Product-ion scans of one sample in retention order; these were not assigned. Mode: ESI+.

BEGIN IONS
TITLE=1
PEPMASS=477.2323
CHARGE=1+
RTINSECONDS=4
83.0503 107
111.0456 167
127.0767 49
129.0560 42
155.0702 999
156.0753 121
173.0831 277
217.1102 261
261.1363 57
389.1852 62
433.2111 47
END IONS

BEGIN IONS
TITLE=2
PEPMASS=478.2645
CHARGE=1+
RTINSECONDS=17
112.0519 99
127.0880 114
134.0463 103
154.9436 83
155.0833 86
196.8808 91
196.9556 107
214.9624 362
278.9554 138
283.0410 91
283.9889 90
298.9876 84
301.9955 174
316.9995 132
359.0044 999
360.0138 83
377.0224 146
419.0329 140
END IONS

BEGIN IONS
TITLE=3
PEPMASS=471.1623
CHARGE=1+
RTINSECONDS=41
86.0971 7
98.0613 17
100.0770 19
126.0564 27
127.0866 54
129.1038 28
136.0629 8
147.0772 10
155.0814 33
186.1259 8
195.1142 8
197.1283 41
225.1261 22
244.1335 34
283.1784 15
380.2348 18
409.2374 9
471.1624 999
END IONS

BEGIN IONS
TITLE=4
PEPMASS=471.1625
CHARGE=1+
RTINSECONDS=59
86.0976 13
126.0568 8
127.0865 46
129.1035 12
155.0835 28
213.0892 8
214.0396 7
471.1626 999
END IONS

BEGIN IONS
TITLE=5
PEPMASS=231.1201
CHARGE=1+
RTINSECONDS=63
84.9609 9
85.0290 20
86.0969 17
116.0721 9
171.0651 31
200.0461 8
208.9590 20
214.0618 8
231.1201 999
END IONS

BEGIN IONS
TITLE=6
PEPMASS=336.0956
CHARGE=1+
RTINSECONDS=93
84.0456 320
84.0819 173
110.0726 682
120.0826 292
125.9679 159
127.0880 999
129.1033 220
244.1316 400
END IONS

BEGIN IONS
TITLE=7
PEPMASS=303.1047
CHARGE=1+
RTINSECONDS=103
84.0455 682
86.0977 630
98.0529 501
110.0725 777
120.0822 445
123.0926 856
127.0882 680
129.1036 924
133.9658 415
155.0715 760
173.0821 519
201.0760 999
208.8857 448
215.0546 547
215.9056 667
224.8285 458
253.8827 664
259.0818 645
END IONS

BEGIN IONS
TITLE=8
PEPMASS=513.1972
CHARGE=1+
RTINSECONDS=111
151.0341 179
173.0184 57
173.0807 43
187.0079 27
213.0234 26
253.0546 35
257.0497 192
257.0986 115
258.0514 37
259.0751 114
279.0811 999
280.0845 127
385.0968 43
END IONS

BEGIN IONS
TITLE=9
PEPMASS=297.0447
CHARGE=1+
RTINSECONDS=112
87.0446 21
89.0602 25
103.0757 33
116.9663 21
142.9815 31
149.0710 31
183.0127 24
186.9957 31
187.0102 30
209.0286 118
223.0443 22
227.0390 72
252.0587 28
253.0547 999
253.1685 21
254.0566 209
255.0520 74
297.0469 59
END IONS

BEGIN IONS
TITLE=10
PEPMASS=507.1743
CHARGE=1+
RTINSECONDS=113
145.0170 36
163.0276 219
181.0381 51
273.0641 999
274.0674 136
291.0746 370
292.0780 53
507.1744 28
END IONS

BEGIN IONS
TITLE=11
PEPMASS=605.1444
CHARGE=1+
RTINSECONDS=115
163.0277 129
181.0379 33
273.0641 999
274.0678 111
291.0440 21
291.0746 429
292.0779 64
371.0388 97
372.0474 22
507.1749 92
508.1780 35
END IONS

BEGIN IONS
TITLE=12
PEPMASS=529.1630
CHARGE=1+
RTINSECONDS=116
167.0079 22
185.0096 50
186.9942 23
213.1231 63
225.0044 21
273.0721 22
295.0549 999
296.0590 134
297.0311 115
297.0563 39
313.0568 195
314.0594 29
529.1559 142
END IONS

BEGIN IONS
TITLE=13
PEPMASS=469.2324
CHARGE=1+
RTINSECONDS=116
101.0611 67
111.0442 192
116.0717 79
127.0865 229
129.0561 107
129.1037 93
147.0665 35
155.0731 142
155.0834 163
173.0808 598
174.0861 62
217.1068 999
218.1102 145
219.0794 79
235.1216 74
236.1055 60
273.0661 52
463.8891 74
END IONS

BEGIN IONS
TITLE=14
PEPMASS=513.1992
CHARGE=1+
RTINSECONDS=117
151.0341 181
173.0184 53
173.0807 53
187.0079 33
213.0233 32
253.0546 46
257.0497 227
257.0986 115
258.0513 41
259.0751 151
279.0811 999
280.0845 132
385.0965 51
END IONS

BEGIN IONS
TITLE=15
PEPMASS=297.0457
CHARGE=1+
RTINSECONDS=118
87.0445 21
89.0601 37
103.0757 32
116.9664 24
123.0916 20
142.9834 33
149.0706 27
183.0133 25
186.9957 28
187.0104 35
209.0285 118
223.0444 25
227.0389 73
252.0589 34
253.0546 999
254.0565 198
255.0568 58
297.0461 62
END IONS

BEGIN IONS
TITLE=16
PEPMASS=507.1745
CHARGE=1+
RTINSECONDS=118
145.0169 31
163.0276 211
181.0380 48
273.0641 999
274.0674 131
291.0746 396
292.0781 48
507.1743 29
END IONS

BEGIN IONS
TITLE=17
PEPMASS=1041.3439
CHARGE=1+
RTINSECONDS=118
279.0820 257
295.0464 214
313.0572 251
335.0388 493
336.0438 55
423.0909 241
445.0744 163
463.0855 780
464.0983 127
467.0564 187
485.0738 108
551.1378 875
552.1393 144
573.1201 904
574.1225 225
701.1665 999
702.1707 325
807.2354 155
END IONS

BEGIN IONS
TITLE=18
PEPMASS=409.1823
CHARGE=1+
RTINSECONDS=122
84.0817 6
86.0976 8
127.0883 7
129.1036 7
136.0633 24
136.0771 28
140.0699 6
146.0616 7
207.0567 7
233.0738 6
244.1337 6
250.1207 21
251.0822 7
261.1324 6
277.0988 8
321.1209 6
405.7512 7
409.1830 999
END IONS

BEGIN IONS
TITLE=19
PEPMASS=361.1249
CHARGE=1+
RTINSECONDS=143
163.0278 138
173.9974 83
181.0405 38
187.9791 33
203.0023 32
205.9871 45
207.0573 31
234.9496 50
244.0427 37
251.0800 248
258.0222 60
273.0641 61
276.0288 53
288.0287 883
289.0323 142
301.0591 53
306.0393 150
361.1248 999
END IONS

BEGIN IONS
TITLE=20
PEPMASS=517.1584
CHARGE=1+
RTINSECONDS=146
229.0381 22
273.0643 30
301.0592 999
302.0625 148
319.0697 357
320.0731 54
END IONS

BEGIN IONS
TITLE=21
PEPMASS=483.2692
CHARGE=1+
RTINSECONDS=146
83.0860 206
121.0761 23
149.0709 121
167.0814 999
168.0850 95
193.0969 29
249.1594 122
250.1627 22
END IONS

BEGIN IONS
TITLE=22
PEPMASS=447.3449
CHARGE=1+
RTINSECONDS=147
84.0454 33
86.0978 123
89.0608 56
103.0768 135
110.0727 38
111.0455 36
129.1037 38
133.0875 94
136.0629 43
149.0718 59
155.0716 41
167.1189 39
267.8854 48
273.0674 55
301.0591 999
302.0659 57
319.0704 387
337.9285 48
END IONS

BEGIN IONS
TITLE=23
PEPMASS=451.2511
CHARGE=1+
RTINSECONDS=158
86.0974 9
111.0453 14
120.0822 14
136.0756 23
155.0702 61
156.0756 12
173.0829 11
196.2083 11
217.1091 13
261.1349 17
289.0408 5
433.2075 21
434.2114 32
435.1805 19
451.2510 999
END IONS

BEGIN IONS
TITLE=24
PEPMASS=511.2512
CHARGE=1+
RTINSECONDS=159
511.2515 999
END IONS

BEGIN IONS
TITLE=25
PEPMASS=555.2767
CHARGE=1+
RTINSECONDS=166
120.0810 15
126.0565 6
195.1129 9
219.1524 5
276.1933 6
279.1341 15
292.1699 7
389.2166 11
555.2775 999
END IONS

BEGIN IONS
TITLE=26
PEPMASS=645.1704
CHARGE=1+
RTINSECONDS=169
84.9601 27
100.9912 23
119.0018 70
137.0120 35
145.0170 51
163.0277 592
164.0311 31
181.0382 175
191.0226 942
192.0260 61
209.0331 165
365.0653 999
366.0685 188
367.0680 22
383.0758 200
384.0779 35
END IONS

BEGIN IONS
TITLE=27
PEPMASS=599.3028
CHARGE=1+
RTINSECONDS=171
86.0978 6
116.0708 36
126.0564 6
155.0812 9
212.1060 6
226.1186 10
297.1966 6
444.2679 5
472.2533 8
599.3036 999
END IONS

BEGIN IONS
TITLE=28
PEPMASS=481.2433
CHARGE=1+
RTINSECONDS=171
155.0721 12
173.0831 11
217.1096 8
301.1666 8
345.1881 50
481.2429 999
END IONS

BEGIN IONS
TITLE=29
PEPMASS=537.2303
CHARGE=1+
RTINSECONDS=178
84.0820 21
86.0975 30
89.0608 30
103.0764 35
155.0715 33
327.1434 23
384.1497 29
537.2264 999
END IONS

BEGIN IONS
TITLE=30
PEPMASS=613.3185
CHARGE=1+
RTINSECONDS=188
155.0705 6
613.3190 999
END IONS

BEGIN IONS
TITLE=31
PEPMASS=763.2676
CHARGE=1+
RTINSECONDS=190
163.0276 104
181.0381 24
273.0641 823
274.0674 91
291.0746 298
292.0780 36
401.1115 999
402.1147 198
403.1155 25
END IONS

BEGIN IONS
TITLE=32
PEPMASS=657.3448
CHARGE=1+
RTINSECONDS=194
164.2105 5
657.3452 999
END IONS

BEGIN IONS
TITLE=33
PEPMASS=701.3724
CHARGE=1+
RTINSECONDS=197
175.2167 5
701.3713 999
END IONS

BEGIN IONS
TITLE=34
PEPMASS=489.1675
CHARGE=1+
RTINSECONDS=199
145.0168 62
163.0276 245
181.0381 56
207.0538 46
251.0799 910
252.0833 94
255.0536 80
273.0641 360
274.0676 47
291.0746 91
317.0905 41
361.1166 320
362.1203 56
489.1663 999
END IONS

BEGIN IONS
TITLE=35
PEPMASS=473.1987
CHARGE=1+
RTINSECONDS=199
345.1513 16
473.1990 999
END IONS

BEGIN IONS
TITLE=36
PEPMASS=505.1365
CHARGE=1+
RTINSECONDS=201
116.9633 62
123.0918 59
160.9892 70
179.0000 610
245.0104 106
245.0469 215
267.0523 339
271.0260 625
272.0288 94
288.0286 338
289.0361 769
290.0391 122
306.0393 69
315.0522 172
355.0833 100
377.0889 999
378.0919 214
505.1362 987
END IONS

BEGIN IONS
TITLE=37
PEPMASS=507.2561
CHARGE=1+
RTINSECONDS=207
506.2649 5
507.2563 999
END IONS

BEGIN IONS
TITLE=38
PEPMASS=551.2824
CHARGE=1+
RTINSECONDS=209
550.2819 7
551.2824 999
END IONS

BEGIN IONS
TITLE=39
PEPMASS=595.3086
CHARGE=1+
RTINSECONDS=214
594.3085 11
595.3087 999
END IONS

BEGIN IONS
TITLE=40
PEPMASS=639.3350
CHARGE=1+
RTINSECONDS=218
638.3336 17
639.2335 35
639.3349 999
END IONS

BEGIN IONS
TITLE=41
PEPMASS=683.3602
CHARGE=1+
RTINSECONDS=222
682.3578 13
683.3606 999
END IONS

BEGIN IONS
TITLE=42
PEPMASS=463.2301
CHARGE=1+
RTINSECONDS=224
123.0918 9
268.0836 9
463.2300 999
END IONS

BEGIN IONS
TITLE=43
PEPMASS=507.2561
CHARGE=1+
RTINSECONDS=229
507.2562 999
END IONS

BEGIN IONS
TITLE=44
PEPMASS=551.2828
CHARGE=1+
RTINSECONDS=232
273.1008 6
551.2825 999
END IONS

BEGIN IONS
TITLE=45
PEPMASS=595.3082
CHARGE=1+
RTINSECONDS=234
595.2184 34
595.3087 999
END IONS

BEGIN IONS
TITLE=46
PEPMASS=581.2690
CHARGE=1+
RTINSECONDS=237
111.0443 254
155.0701 999
163.0275 124
173.0807 231
193.0972 207
213.1063 109
217.1072 162
231.1127 162
251.0799 681
259.1075 862
260.1106 159
273.0641 142
303.1335 194
361.1165 621
362.1200 134
433.2056 114
475.2058 127
581.2681 234
END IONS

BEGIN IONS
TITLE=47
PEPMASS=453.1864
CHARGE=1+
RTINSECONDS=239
83.0496 63
111.0443 171
127.0754 37
129.0546 40
155.0701 614
156.0734 62
173.0807 332
174.0840 38
175.0500 85
217.1068 259
219.0762 999
220.0794 139
237.0866 105
261.1329 155
263.1024 39
281.1128 71
325.1391 39
453.1854 64
END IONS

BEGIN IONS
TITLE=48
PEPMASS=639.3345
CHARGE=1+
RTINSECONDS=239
639.2335 36
639.3345 999
END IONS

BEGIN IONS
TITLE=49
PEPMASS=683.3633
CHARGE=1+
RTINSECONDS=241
683.3605 999
END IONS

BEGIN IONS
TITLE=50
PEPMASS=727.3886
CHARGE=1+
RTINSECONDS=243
155.0701 8
727.3869 999
END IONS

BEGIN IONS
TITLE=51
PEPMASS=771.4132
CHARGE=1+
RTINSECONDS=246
155.0699 11
771.4129 999
END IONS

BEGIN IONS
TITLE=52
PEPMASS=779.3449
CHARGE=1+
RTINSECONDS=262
89.0602 16
111.0443 7
133.0858 13
155.0701 31
173.0807 18
217.1069 15
219.0760 21
261.1327 12
435.1763 6
779.3455 999
END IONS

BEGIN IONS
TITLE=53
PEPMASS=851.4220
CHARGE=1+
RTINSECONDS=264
155.0701 13
173.0809 7
851.4235 999
END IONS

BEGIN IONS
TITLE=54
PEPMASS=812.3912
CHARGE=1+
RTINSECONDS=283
83.0497 44
111.0443 182
129.0547 65
155.0702 999
156.0735 80
173.0808 722
174.0842 67
217.1070 576
218.1103 71
261.1331 55
345.1541 63
389.1802 225
390.1836 50
433.2066 372
434.2101 96
561.2540 66
605.2802 56
649.3060 100
END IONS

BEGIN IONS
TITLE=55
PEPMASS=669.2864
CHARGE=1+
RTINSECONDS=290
83.0496 63
111.0443 188
129.0547 58
155.0701 999
156.0735 86
173.0808 400
217.1069 431
219.0762 656
220.0796 83
237.0867 68
261.1329 168
263.1024 65
281.1127 96
325.1389 84
389.1801 203
433.2066 99
435.1748 78
669.2868 98
END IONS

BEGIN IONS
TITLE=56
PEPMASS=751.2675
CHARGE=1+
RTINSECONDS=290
89.0610 8
103.0766 9
111.0453 6
155.0703 35
173.0831 11
217.1064 12
219.0799 12
251.0799 12
261.1355 6
273.0640 17
317.0952 8
361.1175 19
427.1308 5
751.2676 999
END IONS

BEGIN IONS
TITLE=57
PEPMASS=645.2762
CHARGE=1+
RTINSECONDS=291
87.0454 142
89.0602 382
103.0767 175
107.0717 132
111.0455 180
125.0611 131
133.0858 233
149.0709 405
155.0702 999
173.0810 374
193.0972 238
217.1071 564
219.0760 488
259.1120 171
261.1371 54
281.1172 60
323.1190 131
365.1721 233
END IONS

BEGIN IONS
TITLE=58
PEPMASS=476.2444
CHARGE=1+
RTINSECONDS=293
83.0504 56
87.0453 42
89.0609 67
111.0443 181
113.0609 21
119.0865 28
127.0763 33
129.0562 63
137.0609 22
155.0702 999
156.0756 56
173.0807 282
217.1070 255
261.1368 59
389.1788 143
433.2064 211
434.2168 46
461.2430 43
END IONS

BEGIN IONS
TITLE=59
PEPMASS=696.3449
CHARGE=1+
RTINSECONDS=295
83.0496 50
111.0442 127
127.0754 33
129.0547 40
155.0701 999
156.0734 110
173.0807 246
174.0840 39
199.0962 32
217.1068 337
218.1100 48
261.1328 28
389.1801 49
433.2062 39
605.2798 60
649.3057 589
650.3090 267
651.3116 55
END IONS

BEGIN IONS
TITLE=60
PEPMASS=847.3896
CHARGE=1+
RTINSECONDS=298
155.0701 10
173.0831 5
847.3926 999
END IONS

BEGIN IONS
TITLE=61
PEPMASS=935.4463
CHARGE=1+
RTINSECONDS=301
155.0704 9
935.4447 999
END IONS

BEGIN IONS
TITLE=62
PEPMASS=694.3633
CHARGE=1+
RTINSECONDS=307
83.0504 53
111.0443 176
129.0547 71
155.0702 999
156.0735 118
173.0807 300
199.0965 59
217.1069 313
218.1104 45
261.1328 58
389.1796 52
401.1812 55
433.2054 72
434.2109 41
605.2809 54
649.3056 334
650.3093 81
694.3637 64
END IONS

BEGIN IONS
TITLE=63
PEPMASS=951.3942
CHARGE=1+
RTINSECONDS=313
155.0701 20
219.0781 7
759.3524 9
777.3604 9
907.4067 17
908.4183 11
951.3932 999
END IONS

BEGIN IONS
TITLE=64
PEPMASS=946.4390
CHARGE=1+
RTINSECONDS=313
83.0497 58
111.0443 173
129.0546 51
155.0701 999
156.0735 86
173.0808 319
217.1068 440
219.0762 436
261.1331 99
281.1125 77
325.1389 51
389.1802 80
433.2065 236
434.2094 59
435.1742 64
649.3060 103
929.4115 90
930.4146 57
END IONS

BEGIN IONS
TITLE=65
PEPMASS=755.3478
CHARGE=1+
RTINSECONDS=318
89.0611 17
103.0768 16
111.0456 32
124.0886 17
127.0763 7
129.0564 14
155.0724 182
156.0759 16
173.0834 75
199.0987 8
217.1105 85
218.1122 11
261.1380 19
389.1843 11
433.2066 46
434.2168 13
649.3168 21
755.3448 999
END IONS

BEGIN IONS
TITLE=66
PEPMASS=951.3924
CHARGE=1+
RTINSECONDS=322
155.0700 8
473.1976 6
759.3521 6
777.3638 6
907.4058 20
908.4001 11
951.3934 999
END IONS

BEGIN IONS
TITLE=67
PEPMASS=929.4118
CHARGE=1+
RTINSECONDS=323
83.0496 58
107.0705 50
111.0443 185
155.0701 999
156.0734 88
173.0807 302
217.1068 404
219.0762 481
220.0794 57
261.1328 92
263.1023 47
281.1127 79
325.1388 74
389.1799 72
433.2064 206
434.2097 55
435.1743 70
649.3054 95
END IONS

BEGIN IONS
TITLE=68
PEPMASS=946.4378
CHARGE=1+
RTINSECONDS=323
83.0496 55
111.0442 168
129.0546 48
155.0701 999
156.0734 83
173.0807 298
217.1068 401
219.0761 464
220.0793 54
261.1329 84
281.1127 81
325.1389 73
389.1798 65
433.2063 196
434.2095 48
435.1739 56
649.3058 86
929.4108 57
END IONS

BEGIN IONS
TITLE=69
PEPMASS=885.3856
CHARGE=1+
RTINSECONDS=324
83.0497 63
111.0443 160
129.0547 49
155.0702 999
156.0735 86
173.0808 344
217.1068 393
219.0762 459
220.0795 56
261.1330 102
263.1023 48
281.1127 71
325.1391 72
389.1800 127
433.2062 119
435.1748 61
605.2800 56
885.3840 51
END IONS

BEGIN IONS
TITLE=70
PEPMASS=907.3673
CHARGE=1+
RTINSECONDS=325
155.0722 39
173.0812 10
473.2054 10
621.2723 7
647.2492 6
689.3080 14
863.3768 42
864.3976 21
907.3665 999
END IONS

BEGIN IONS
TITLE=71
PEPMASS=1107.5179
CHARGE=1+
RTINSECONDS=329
155.0701 25
156.0745 7
217.1096 9
675.3341 8
1107.5178 999
END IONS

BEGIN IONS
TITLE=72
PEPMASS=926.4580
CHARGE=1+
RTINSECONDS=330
83.0497 52
111.0443 136
127.0754 36
129.0546 36
155.0701 999
156.0734 89
173.0807 259
199.0964 33
217.1068 284
218.1102 33
261.1328 46
389.1801 66
433.2063 93
821.3784 34
865.4048 186
866.4084 106
909.4318 54
910.4341 33
END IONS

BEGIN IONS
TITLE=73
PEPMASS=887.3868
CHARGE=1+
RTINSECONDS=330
155.0702 7
887.3876 999
END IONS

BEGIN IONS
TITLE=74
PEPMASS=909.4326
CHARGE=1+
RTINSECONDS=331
83.0497 65
101.0600 21
111.0443 159
127.0754 45
129.0547 40
155.0701 999
156.0734 88
173.0807 251
174.0841 22
199.0963 31
217.1068 237
218.1102 27
261.1329 60
389.1802 58
433.2064 76
865.4050 44
866.4092 25
909.4321 45
END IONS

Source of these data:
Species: Homo sapiens
Instrument: Q Exactive
Study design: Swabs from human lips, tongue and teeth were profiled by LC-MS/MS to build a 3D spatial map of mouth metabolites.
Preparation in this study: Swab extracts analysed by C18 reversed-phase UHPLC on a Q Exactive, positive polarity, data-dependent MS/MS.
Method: C18 RP-UHPLC, Q Exactive, positive mode
Material: mouth swab
Title: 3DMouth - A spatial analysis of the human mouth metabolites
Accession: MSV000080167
